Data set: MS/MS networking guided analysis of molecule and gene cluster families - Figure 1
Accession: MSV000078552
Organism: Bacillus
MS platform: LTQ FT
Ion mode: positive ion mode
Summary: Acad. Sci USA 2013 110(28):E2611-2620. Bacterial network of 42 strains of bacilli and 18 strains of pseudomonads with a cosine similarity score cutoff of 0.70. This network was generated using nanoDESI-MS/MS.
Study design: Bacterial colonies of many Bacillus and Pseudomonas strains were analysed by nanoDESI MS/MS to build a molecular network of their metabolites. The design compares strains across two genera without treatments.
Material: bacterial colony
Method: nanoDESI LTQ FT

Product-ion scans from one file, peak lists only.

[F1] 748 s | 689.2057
347.176 ... 392
348.189 ... 41
365.216 ... 277
366.214 ... 33
467.219 ... 70
509.283 ... 800
510.299 ... 138
527.196 ... 999
528.218 ... 220
569.240 ... 49
629.258 ... 528
630.359 ... 140
670.594 ... 60
671.358 ... 157
672.338 ... 69

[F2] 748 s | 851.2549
347.189 ... 187
365.236 ... 86
467.239 ... 73
509.212 ... 539
510.231 ... 60
527.282 ... 578
528.333 ... 68
629.297 ... 74
671.335 ... 618
672.331 ... 66
689.262 ... 999
690.316 ... 149
731.187 ... 95
791.290 ... 887
792.281 ... 171
832.583 ... 55
833.336 ... 125

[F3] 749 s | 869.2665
543.392 ... 125
624.133 ... 102
687.263 ... 263
705.099 ... 772
706.155 ... 93
734.714 ... 107
738.384 ... 120
750.783 ... 125
776.639 ... 111
805.555 ... 91
807.257 ... 999
808.333 ... 300
822.410 ... 116
823.181 ... 110
824.194 ... 92
830.665 ... 160
839.745 ... 117
847.534 ... 644
848.399 ... 526
849.421 ... 686
850.477 ... 120
857.538 ... 119

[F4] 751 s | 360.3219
147.138 ... 545
148.188 ... 146
213.041 ... 674
227.166 ... 331
229.286 ... 247
242.304 ... 162
245.090 ... 165
246.226 ... 166
247.215 ... 101
260.046 ... 115
263.223 ... 87
288.210 ... 88
300.291 ... 97
317.349 ... 118
325.072 ... 999
329.370 ... 101
341.265 ... 358
342.219 ... 850
343.201 ... 500
344.330 ... 176
347.226 ... 107
352.195 ... 90

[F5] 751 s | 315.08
130.144 ... 93
135.006 ... 135
140.187 ... 143
147.190 ... 104
185.196 ... 115
200.163 ... 104
213.137 ... 100
215.233 ... 101
217.237 ... 183
224.222 ... 107
226.159 ... 93
229.141 ... 140
254.259 ... 90
255.270 ... 99
272.249 ... 120
279.951 ... 151
285.346 ... 166
296.104 ... 999
297.243 ... 838
298.213 ... 705
305.345 ... 550
307.274 ... 283

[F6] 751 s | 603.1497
437.291 ... 73
455.361 ... 140
456.279 ... 168
471.364 ... 118
472.255 ... 95
473.321 ... 107
474.340 ... 192
487.395 ... 191
488.381 ... 86
489.317 ... 109
495.079 ... 81
513.394 ... 77
528.318 ... 144
558.361 ... 174
559.349 ... 142
566.290 ... 117
567.394 ... 148
572.337 ... 81
584.368 ... 999
585.355 ... 655
586.295 ... 173
593.094 ... 591

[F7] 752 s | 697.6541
429.144 ... 85
445.273 ... 106
468.401 ... 73
527.227 ... 999
528.262 ... 104
549.070 ... 98
550.235 ... 120
565.004 ... 148
566.267 ... 82
568.333 ... 150
569.330 ... 82
581.423 ... 102
582.381 ... 113
583.399 ... 99
584.424 ... 73
652.380 ... 112
653.318 ... 126
678.366 ... 516
679.321 ... 566
680.435 ... 249
687.091 ... 190
688.157 ... 157

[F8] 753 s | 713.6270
208.155 ... 230
429.335 ... 154
527.282 ... 726
528.337 ... 215
543.303 ... 256
566.283 ... 160
580.450 ... 183
581.351 ... 168
583.264 ... 170
585.509 ... 193
597.461 ... 206
598.353 ... 226
599.249 ... 285
668.242 ... 167
669.382 ... 219
676.422 ... 135
694.388 ... 780
695.343 ... 999
696.349 ... 788
697.454 ... 181
703.626 ... 279
704.667 ... 229

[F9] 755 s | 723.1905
466.261 ... 148
542.527 ... 119
558.393 ... 170
576.332 ... 206
591.216 ... 135
593.486 ... 151
594.539 ... 410
607.484 ... 259
608.567 ... 199
625.373 ... 126
668.494 ... 165
678.411 ... 168
679.313 ... 179
686.440 ... 302
687.568 ... 163
700.026 ... 135
704.297 ... 999
705.316 ... 572
706.390 ... 413
708.411 ... 131
712.835 ... 276
713.643 ... 175

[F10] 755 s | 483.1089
140.023 ... 166
255.147 ... 134
268.155 ... 197
349.300 ... 115
350.383 ... 106
351.270 ... 160
352.235 ... 117
354.205 ... 149
367.296 ... 181
368.258 ... 128
369.274 ... 180
383.223 ... 146
422.106 ... 106
437.801 ... 137
438.519 ... 165
439.305 ... 174
447.240 ... 121
464.277 ... 953
465.329 ... 999
466.380 ... 199
473.232 ... 511
474.109 ... 466

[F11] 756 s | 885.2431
543.181 ... 621
551.610 ... 267
671.471 ... 125
689.292 ... 131
738.488 ... 148
752.483 ... 166
755.420 ... 128
756.427 ... 211
771.493 ... 123
820.186 ... 208
839.370 ... 150
840.395 ... 253
841.502 ... 198
842.598 ... 144
848.554 ... 149
854.405 ... 136
855.534 ... 131
865.535 ... 274
866.502 ... 572
867.474 ... 999
868.445 ... 523
869.513 ... 178

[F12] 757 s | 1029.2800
687.294 ... 45
705.304 ... 131
849.196 ... 133
867.259 ... 412
868.343 ... 56
900.358 ... 38
909.355 ... 79
969.296 ... 999
970.382 ... 148
1010.861 ... 67
1011.538 ... 82

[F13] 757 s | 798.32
325.052 ... 560
455.265 ... 217
486.975 ... 266
650.449 ... 146
666.169 ... 180
667.229 ... 134
669.182 ... 169
682.488 ... 210
683.422 ... 217
684.419 ... 251
737.366 ... 138
753.333 ... 127
754.364 ... 228
755.388 ... 198
762.324 ... 151
767.278 ... 139
779.295 ... 581
780.375 ... 999
781.314 ... 835
782.339 ... 279
788.331 ... 197
789.336 ... 150

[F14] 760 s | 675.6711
512.467 ... 125
527.332 ... 186
528.323 ... 250
543.406 ... 221
545.447 ... 232
546.436 ... 229
555.212 ... 151
557.313 ... 134
559.341 ... 230
560.338 ... 193
561.361 ... 171
630.239 ... 189
631.447 ... 270
632.534 ... 128
639.360 ... 141
640.405 ... 140
656.415 ... 894
657.396 ... 999
658.381 ... 673
659.422 ... 129
665.455 ... 231
666.569 ... 201

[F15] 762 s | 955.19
616.359 ... 253
617.497 ... 185
629.163 ... 167
689.399 ... 240
791.179 ... 320
793.264 ... 184
825.473 ... 189
840.471 ... 187
893.434 ... 440
894.438 ... 344
895.512 ... 172
898.077 ... 150
909.229 ... 218
910.409 ... 176
911.426 ... 280
912.431 ... 168
919.597 ... 158
920.629 ... 186
935.592 ... 695
936.487 ... 816
937.411 ... 999
938.427 ... 815

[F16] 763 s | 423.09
241.133 ... 76
242.251 ... 64
260.218 ... 67
275.262 ... 55
276.272 ... 109
277.274 ... 57
295.256 ... 59
332.369 ... 56
338.123 ... 369
339.317 ... 141
348.830 ... 58
365.071 ... 144
368.324 ... 189
386.241 ... 270
387.331 ... 124
394.924 ... 56
404.303 ... 999
405.327 ... 660
406.391 ... 124
413.198 ... 259
414.139 ... 287
414.976 ... 112

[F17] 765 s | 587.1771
244.244 ... 119
359.113 ... 123
439.328 ... 117
440.278 ... 178
455.252 ... 148
457.403 ... 108
471.212 ... 162
472.222 ... 184
473.189 ... 138
511.354 ... 108
520.443 ... 121
527.214 ... 174
528.253 ... 209
529.457 ... 118
542.265 ... 161
543.281 ... 127
568.367 ... 999
569.334 ... 637
570.348 ... 232
574.411 ... 118
577.182 ... 392
578.107 ... 334

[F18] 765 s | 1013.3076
347.201 ... 95
365.302 ... 32
509.271 ... 380
510.383 ... 71
527.267 ... 251
528.298 ... 43
629.231 ... 94
671.239 ... 470
672.221 ... 105
689.257 ... 691
690.296 ... 117
791.303 ... 77
833.319 ... 536
834.312 ... 126
851.325 ... 918
852.383 ... 242
893.337 ... 144
894.461 ... 35
953.323 ... 999
954.334 ... 365
995.323 ... 123
996.322 ... 41

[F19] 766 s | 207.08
122.110 ... 687
188.244 ... 118
189.118 ... 999
190.150 ... 114
200.937 ... 70

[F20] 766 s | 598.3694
426.359 ... 322
435.298 ... 141
451.348 ... 134
466.438 ... 123
468.272 ... 115
469.347 ... 184
470.267 ... 124
482.368 ... 260
483.438 ... 254
484.257 ... 167
506.979 ... 111
509.353 ... 114
516.281 ... 130
524.532 ... 109
553.380 ... 214
554.225 ... 206
567.317 ... 141
579.301 ... 761
580.268 ... 999
581.313 ... 370
588.331 ... 406
589.080 ... 496

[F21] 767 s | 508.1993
166.097 ... 754
279.176 ... 202
310.239 ... 229
311.346 ... 280
328.282 ... 225
343.218 ... 126
345.378 ... 268
347.232 ... 999
393.454 ... 156
409.457 ... 116
417.345 ... 221
426.355 ... 392
459.441 ... 120
463.260 ... 124
471.443 ... 142
489.348 ... 485
490.325 ... 718
491.325 ... 413
492.451 ... 157
498.186 ... 714
499.207 ... 491
500.039 ... 272

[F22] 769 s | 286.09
153.183 ... 111
154.078 ... 98
155.129 ... 79
166.053 ... 115
185.213 ... 238
188.217 ... 118
208.161 ... 229
209.103 ... 118
212.125 ... 220
226.265 ... 237
227.182 ... 221
238.982 ... 106
240.164 ... 131
241.265 ... 126
249.314 ... 86
251.262 ... 188
252.124 ... 187
257.165 ... 333
267.180 ... 596
268.149 ... 999
269.157 ... 538
279.284 ... 116

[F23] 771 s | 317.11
116.071 ... 131
129.166 ... 349
147.085 ... 472
185.023 ... 188
186.059 ... 124
196.130 ... 237
197.177 ... 182
199.099 ... 158
217.167 ... 287
227.185 ... 205
228.173 ... 199
229.165 ... 116
242.283 ... 113
259.281 ... 212
272.320 ... 257
280.169 ... 142
282.126 ... 184
298.290 ... 686
299.280 ... 592
300.212 ... 262
307.100 ... 357
308.042 ... 999

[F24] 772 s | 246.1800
75.083 ... 41
112.122 ... 96
157.140 ... 79
158.174 ... 32
171.021 ... 63
172.154 ... 67
183.157 ... 43
189.178 ... 98
199.235 ... 46
200.258 ... 48
211.262 ... 60
227.069 ... 92
228.104 ... 374
229.153 ... 999
230.169 ... 88

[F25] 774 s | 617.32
454.322 ... 102
469.155 ... 147
470.257 ... 151
485.388 ... 139
486.406 ... 111
487.424 ... 118
501.442 ... 151
502.547 ... 149
503.499 ... 140
512.245 ... 119
527.324 ... 100
557.408 ... 279
558.432 ... 115
572.318 ... 150
573.405 ... 120
581.309 ... 133
582.325 ... 97
598.436 ... 999
599.383 ... 684
600.471 ... 235
607.216 ... 396
608.130 ... 299

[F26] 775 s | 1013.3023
347.202 ... 120
509.262 ... 380
510.211 ... 196
527.215 ... 287
528.238 ... 123
671.250 ... 421
672.224 ... 280
689.292 ... 622
690.329 ... 462
691.326 ... 104
792.449 ... 113
833.303 ... 442
834.352 ... 441
851.291 ... 787
852.352 ... 779
853.319 ... 224
894.332 ... 115
953.352 ... 723
954.366 ... 999
955.380 ... 279
995.363 ... 114
996.373 ... 144

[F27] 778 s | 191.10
127.065 ... 31
128.168 ... 90
129.143 ... 86
131.129 ... 59
144.097 ... 172
145.090 ... 44
150.032 ... 173
155.198 ... 44
172.211 ... 293
173.143 ... 999
174.134 ... 231
175.214 ... 47
181.989 ... 110

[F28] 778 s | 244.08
86.071 ... 48
112.111 ... 109
121.049 ... 32
147.168 ... 69
168.878 ... 38
184.239 ... 49
185.181 ... 311
186.090 ... 56
191.130 ... 41
197.211 ... 55
198.153 ... 39
200.212 ... 40
207.817 ... 34
209.263 ... 102
214.247 ... 65
217.271 ... 34
220.971 ... 92
222.173 ... 49
225.215 ... 355
226.135 ... 999
227.116 ... 534
228.186 ... 52

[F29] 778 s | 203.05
70.103 ... 130
72.062 ... 121
130.097 ... 109
132.159 ... 880
132.994 ... 36
134.127 ... 56
144.156 ... 79
145.130 ... 37
147.186 ... 34
159.174 ... 62
165.864 ... 37
172.052 ... 97
175.146 ... 184
179.190 ... 120
179.935 ... 101
182.049 ... 46
183.023 ... 84
185.234 ... 999
186.230 ... 224
187.182 ... 40
192.243 ... 112

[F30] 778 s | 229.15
114.071 ... 34
116.087 ... 999
159.118 ... 35
168.215 ... 40
169.084 ... 107
183.206 ... 110
184.137 ... 50
193.186 ... 38
211.211 ... 507
212.179 ... 126

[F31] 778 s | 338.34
135.163 ... 44
175.208 ... 114
177.203 ... 43
195.227 ... 37
207.243 ... 42
209.204 ... 38
217.268 ... 41
251.149 ... 65
254.239 ... 106
257.153 ... 99
280.219 ... 38
294.247 ... 39
303.367 ... 682
315.189 ... 45
319.211 ... 256
320.296 ... 97
321.358 ... 999
322.302 ... 88
328.319 ... 76
328.920 ... 134
329.944 ... 152
330.958 ... 45

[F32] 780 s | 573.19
297.248 ... 131
315.164 ... 163
383.154 ... 362
400.737 ... 151
401.372 ... 378
426.265 ... 141
441.342 ... 206
442.397 ... 152
444.382 ... 198
457.316 ... 191
458.427 ... 212
459.230 ... 153
462.245 ... 163
469.157 ... 636
487.236 ... 460
528.263 ... 133
542.248 ... 123
554.329 ... 862
555.373 ... 999
556.329 ... 344
563.232 ... 524
564.223 ... 259

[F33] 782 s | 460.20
245.179 ... 185
294.323 ... 118
310.059 ... 116
312.197 ... 169
313.225 ... 133
326.296 ... 121
328.327 ... 163
331.282 ... 136
344.226 ... 173
345.195 ... 211
346.276 ... 177
360.351 ... 195
378.124 ... 161
388.364 ... 124
402.434 ... 687
415.114 ... 204
424.283 ... 218
441.332 ... 848
442.361 ... 999
443.483 ... 278
450.156 ... 562
450.930 ... 480

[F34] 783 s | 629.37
467.303 ... 159
482.338 ... 243
497.270 ... 191
499.481 ... 149
500.328 ... 148
513.409 ... 394
514.487 ... 277
515.615 ... 156
516.516 ... 266
564.181 ... 148
569.188 ... 191
570.586 ... 308
571.571 ... 148
584.404 ... 151
585.448 ... 236
593.421 ... 153
610.301 ... 826
611.398 ... 999
612.385 ... 417
618.752 ... 272
619.616 ... 834
620.615 ... 162

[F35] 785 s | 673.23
444.334 ... 143
473.268 ... 117
509.338 ... 237
510.254 ... 350
511.350 ... 156
525.335 ... 124
526.312 ... 166
541.417 ... 126
544.263 ... 156
557.309 ... 185
558.429 ... 192
559.349 ... 166
560.422 ... 138
628.289 ... 219
629.405 ... 290
637.342 ... 140
653.717 ... 153
654.422 ... 999
655.415 ... 947
656.423 ... 345
663.118 ... 323
664.033 ... 416

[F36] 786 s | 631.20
288.149 ... 143
289.159 ... 146
484.278 ... 136
485.210 ... 135
498.317 ... 130
502.271 ... 139
513.412 ... 127
514.372 ... 137
515.460 ... 186
516.326 ... 148
517.299 ... 292
586.301 ... 181
588.348 ... 153
594.370 ... 123
595.395 ... 143
612.362 ... 869
613.382 ... 999
614.392 ... 435
615.361 ... 165
620.749 ... 255
621.565 ... 457
622.674 ... 203

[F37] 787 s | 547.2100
286.273 ... 137
304.227 ... 145
399.187 ... 209
400.341 ... 232
414.346 ... 108
415.211 ... 135
417.295 ... 182
418.344 ... 148
427.441 ... 190
431.481 ... 125
432.310 ... 154
433.242 ... 192
435.373 ... 127
502.316 ... 131
503.224 ... 164
510.300 ... 108
511.274 ... 174
528.431 ... 999
529.383 ... 808
530.316 ... 270
537.134 ... 616
538.093 ... 384

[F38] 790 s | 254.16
194.176 ... 690
195.177 ... 999
212.216 ... 37
235.243 ... 54
236.194 ... 65
237.273 ... 375

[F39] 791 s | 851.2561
347.158 ... 112
348.190 ... 59
509.229 ... 276
510.215 ... 352
511.202 ... 70
527.307 ... 324
528.279 ... 422
529.341 ... 72
630.274 ... 60
671.304 ... 140
672.274 ... 568
673.290 ... 95
689.289 ... 269
690.273 ... 869
691.251 ... 122
732.338 ... 76
791.203 ... 121
792.242 ... 999
793.284 ... 183
833.580 ... 63
834.280 ... 165
835.398 ... 70

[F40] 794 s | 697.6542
454.301 ... 195
471.361 ... 169
527.337 ... 351
528.354 ... 192
529.344 ... 173
553.394 ... 163
567.338 ... 372
569.308 ... 185
570.265 ... 181
584.503 ... 285
585.479 ... 289
637.872 ... 171
654.442 ... 211
655.571 ... 375
656.555 ... 247
680.387 ... 740
681.338 ... 999
682.370 ... 808
683.360 ... 311
689.229 ... 370
690.106 ... 190
691.121 ... 217

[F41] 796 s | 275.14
129.047 ... 161
142.174 ... 102
156.157 ... 67
157.160 ... 238
158.198 ... 112
175.143 ... 670
186.191 ... 52
199.144 ... 133
204.183 ... 62
211.249 ... 50
214.194 ... 138
215.201 ... 173
231.271 ... 52
238.149 ... 67
239.201 ... 147
240.278 ... 55
251.263 ... 52
256.183 ... 528
257.130 ... 999
258.239 ... 228
259.143 ... 131
266.307 ... 239

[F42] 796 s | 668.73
507.230 ... 163
521.217 ... 128
527.211 ... 550
528.197 ... 143
535.330 ... 118
536.315 ... 121
538.349 ... 150
539.368 ... 259
552.277 ... 232
553.422 ... 205
554.316 ... 230
555.212 ... 122
587.278 ... 120
623.809 ... 194
646.318 ... 114
649.325 ... 736
650.396 ... 999
651.383 ... 664
652.387 ... 191
658.663 ... 471
659.725 ... 370
660.477 ... 148

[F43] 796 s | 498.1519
269.278 ... 175
351.279 ... 158
365.197 ... 353
366.231 ... 280
367.225 ... 178
368.288 ... 184
369.305 ... 176
382.248 ... 140
383.214 ... 259
384.270 ... 192
385.290 ... 202
437.128 ... 169
438.371 ... 218
453.431 ... 215
479.289 ... 962
480.357 ... 999
481.371 ... 443
482.473 ... 175
487.793 ... 341
488.546 ... 651
489.259 ... 205
489.868 ... 206

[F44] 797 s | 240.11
110.097 ... 97
111.089 ... 156
123.111 ... 117
128.135 ... 108
151.105 ... 172
166.064 ... 145
167.172 ... 138
179.173 ... 153
181.154 ... 117
182.204 ... 250
193.203 ... 622
194.174 ... 323
195.132 ... 982
196.207 ... 242
197.069 ... 93
205.157 ... 854
209.239 ... 157
211.241 ... 158
212.221 ... 90
221.078 ... 816
222.116 ... 999
223.029 ... 851

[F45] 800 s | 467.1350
303.333 ... 164
305.235 ... 243
335.162 ... 124
337.083 ... 154
338.327 ... 262
347.358 ... 179
353.347 ... 221
393.100 ... 159
404.400 ... 118
405.911 ... 165
407.290 ... 365
408.478 ... 175
421.349 ... 160
422.263 ... 249
423.282 ... 153
430.428 ... 171
448.299 ... 874
449.252 ... 999
450.220 ... 241
451.279 ... 117
457.067 ... 707
458.053 ... 290

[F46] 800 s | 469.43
227.182 ... 98
322.237 ... 131
339.168 ... 115
340.199 ... 274
341.234 ... 154
354.369 ... 128
355.221 ... 166
356.174 ... 134
363.414 ... 115
369.274 ... 172
379.255 ... 131
380.376 ... 87
410.493 ... 86
424.310 ... 145
425.409 ... 179
433.259 ... 114
438.425 ... 100
450.315 ... 618
451.287 ... 999
452.290 ... 257
459.217 ... 152
460.019 ... 485

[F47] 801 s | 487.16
229.237 ... 162
244.280 ... 192
245.170 ... 341
297.147 ... 173
315.124 ... 255
355.258 ... 226
358.256 ... 161
359.282 ... 186
371.199 ... 414
372.203 ... 213
373.317 ... 193
383.217 ... 324
401.097 ... 378
442.350 ... 259
451.273 ... 162
452.342 ... 164
468.364 ... 999
469.303 ... 940
470.387 ... 481
477.130 ... 533
478.110 ... 550
479.054 ... 187

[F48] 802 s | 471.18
195.208 ... 151
213.233 ... 146
229.181 ... 250
244.221 ... 213
245.164 ... 106
249.105 ... 121
281.275 ... 716
299.205 ... 778
339.227 ... 116
342.288 ... 155
355.290 ... 165
356.308 ... 118
367.199 ... 825
385.214 ... 999
427.217 ... 136
435.234 ... 143
452.268 ... 505
453.267 ... 790
454.298 ... 238
461.204 ... 347
462.121 ... 363
462.913 ... 120

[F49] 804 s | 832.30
347.226 ... 199
469.238 ... 141
487.280 ... 170
509.311 ... 890
555.321 ... 123
573.392 ... 160
641.197 ... 157
642.225 ... 107
659.353 ... 192
660.435 ... 106
671.242 ... 999
703.466 ... 103
717.278 ... 104
727.384 ... 132
728.406 ... 161
747.271 ... 109
787.409 ... 146
788.306 ... 117
789.464 ... 152
813.318 ... 369
814.387 ... 506
815.407 ... 521

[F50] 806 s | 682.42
527.288 ... 299
550.309 ... 141
551.641 ... 251
553.455 ... 411
554.467 ... 162
566.451 ... 330
568.383 ... 250
594.344 ... 141
619.064 ... 170
622.744 ... 160
637.245 ... 407
638.203 ... 199
638.907 ... 177
645.332 ... 165
646.148 ... 168
651.593 ... 194
659.534 ... 170
663.349 ... 999
664.405 ... 957
665.295 ... 509
672.091 ... 598
673.141 ... 275

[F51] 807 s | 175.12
60.091 ... 476
116.106 ... 590
129.127 ... 89
132.171 ... 41
140.145 ... 31
157.129 ... 973
158.148 ... 999

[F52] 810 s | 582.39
434.348 ... 155
435.378 ... 163
450.215 ... 119
452.311 ... 253
453.294 ... 230
466.280 ... 286
467.330 ... 111
468.340 ... 295
484.295 ... 115
491.224 ... 110
521.273 ... 114
524.255 ... 130
537.304 ... 230
538.445 ... 111
539.457 ... 105
545.452 ... 127
546.304 ... 120
551.274 ... 160
563.301 ... 999
564.305 ... 840
565.294 ... 240
572.618 ... 474

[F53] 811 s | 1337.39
509.308 ... 114
527.368 ... 69
671.264 ... 212
689.270 ... 140
833.353 ... 286
834.348 ... 84
851.303 ... 359
852.458 ... 93
953.280 ... 89
995.307 ... 331
996.459 ... 126
1013.327 ... 551
1014.435 ... 182
1115.323 ... 98
1157.342 ... 389
1158.355 ... 155
1175.429 ... 752
1176.448 ... 269
1217.417 ... 173
1218.447 ... 69
1277.393 ... 999
1278.399 ... 475

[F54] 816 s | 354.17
221.269 ... 178
242.232 ... 133
254.180 ... 104
263.262 ... 654
264.302 ... 294
267.165 ... 322
272.133 ... 999
272.997 ... 194
284.237 ... 164
288.725 ... 104
309.256 ... 108
310.228 ... 124
311.283 ... 114
324.388 ... 104
335.274 ... 411
336.309 ... 763
337.270 ... 432
338.257 ... 178
344.247 ... 447
345.087 ... 463
345.943 ... 269
347.242 ... 128

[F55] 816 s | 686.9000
434.119 ... 265
459.381 ... 137
515.364 ... 311
523.529 ... 155
545.330 ... 131
554.386 ... 157
557.285 ... 226
564.008 ... 221
570.379 ... 177
571.363 ... 169
572.381 ... 219
641.286 ... 160
642.301 ... 226
643.410 ... 759
650.449 ... 169
666.792 ... 137
667.497 ... 668
668.513 ... 999
669.466 ... 724
670.416 ... 221
676.639 ... 350
677.622 ... 370

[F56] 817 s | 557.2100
281.138 ... 663
299.231 ... 455
328.262 ... 411
329.064 ... 162
367.238 ... 931
385.165 ... 942
410.301 ... 237
425.340 ... 153
427.220 ... 160
428.261 ... 186
441.288 ... 175
442.335 ... 240
443.237 ... 157
453.276 ... 920
471.221 ... 999
498.426 ... 186
512.328 ... 147
538.271 ... 995
539.311 ... 878
540.301 ... 306
546.792 ... 174
547.583 ... 698

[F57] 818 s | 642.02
494.374 ... 151
495.425 ... 134
509.614 ... 155
510.339 ... 162
511.231 ... 186
512.264 ... 257
513.279 ... 125
521.227 ... 117
525.365 ... 178
526.335 ... 180
527.281 ... 210
528.478 ... 139
581.260 ... 162
596.500 ... 166
597.239 ... 232
605.542 ... 129
622.434 ... 347
623.369 ... 999
624.370 ... 645
625.616 ... 118
631.796 ... 418
632.592 ... 350

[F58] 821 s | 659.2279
383.351 ... 326
401.163 ... 402
430.445 ... 161
431.354 ... 169
469.292 ... 619
487.298 ... 749
511.328 ... 195
527.333 ... 207
543.352 ... 211
544.553 ... 227
554.822 ... 240
555.450 ... 698
573.198 ... 806
596.294 ... 151
614.719 ... 206
615.439 ... 160
623.346 ... 165
640.318 ... 949
641.352 ... 999
642.395 ... 330
649.210 ... 554
650.155 ... 324

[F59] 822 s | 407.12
203.076 ... 258
213.271 ... 87
226.112 ... 84
242.299 ... 66
245.262 ... 150
288.242 ... 67
289.337 ... 111
308.312 ... 64
310.265 ... 61
317.174 ... 59
323.329 ... 60
347.200 ... 999
348.137 ... 160
362.387 ... 75
363.353 ... 63
371.248 ... 68
388.276 ... 459
389.283 ... 824
390.235 ... 184
396.720 ... 85
398.690 ... 242
400.397 ... 72

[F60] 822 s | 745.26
403.131 ... 144
469.261 ... 466
487.219 ... 451
527.168 ... 885
555.198 ... 397
556.230 ... 178
573.215 ... 454
598.264 ... 148
616.540 ... 149
625.272 ... 194
641.305 ... 572
642.329 ... 185
659.403 ... 408
660.385 ... 178
700.422 ... 184
701.458 ... 195
702.435 ... 195
709.353 ... 166
726.297 ... 500
727.423 ... 999
728.384 ... 428
736.264 ... 185

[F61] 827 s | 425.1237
203.125 ... 180
215.154 ... 164
237.126 ... 567
243.226 ... 111
245.162 ... 999
265.289 ... 173
266.191 ... 252
277.154 ... 105
282.149 ... 95
293.241 ... 104
310.260 ... 130
312.199 ... 169
326.306 ... 123
334.940 ... 138
343.998 ... 117
365.195 ... 147
389.298 ... 93
406.261 ... 479
407.282 ... 557
408.198 ... 111
415.079 ... 315
416.015 ... 456

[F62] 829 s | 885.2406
544.060 ... 247
671.062 ... 153
723.325 ... 154
752.554 ... 174
755.538 ... 206
757.417 ... 188
772.395 ... 218
773.542 ... 191
774.714 ... 146
826.415 ... 138
836.857 ... 142
841.301 ... 168
843.282 ... 304
844.432 ... 310
851.517 ... 206
857.246 ... 159
867.363 ... 301
868.438 ... 759
869.472 ... 773
870.465 ... 999
871.538 ... 318
876.688 ... 383

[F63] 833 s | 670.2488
347.250 ... 305
498.486 ... 103
507.295 ... 173
509.175 ... 999
527.339 ... 107
538.430 ... 147
541.404 ... 99
542.435 ... 113
555.431 ... 178
556.286 ... 97
588.178 ... 111
608.483 ... 105
610.498 ... 113
625.618 ... 104
626.411 ... 158
634.390 ... 109
651.264 ... 501
652.324 ... 739
653.407 ... 292
654.527 ... 96
660.101 ... 289
661.046 ... 220
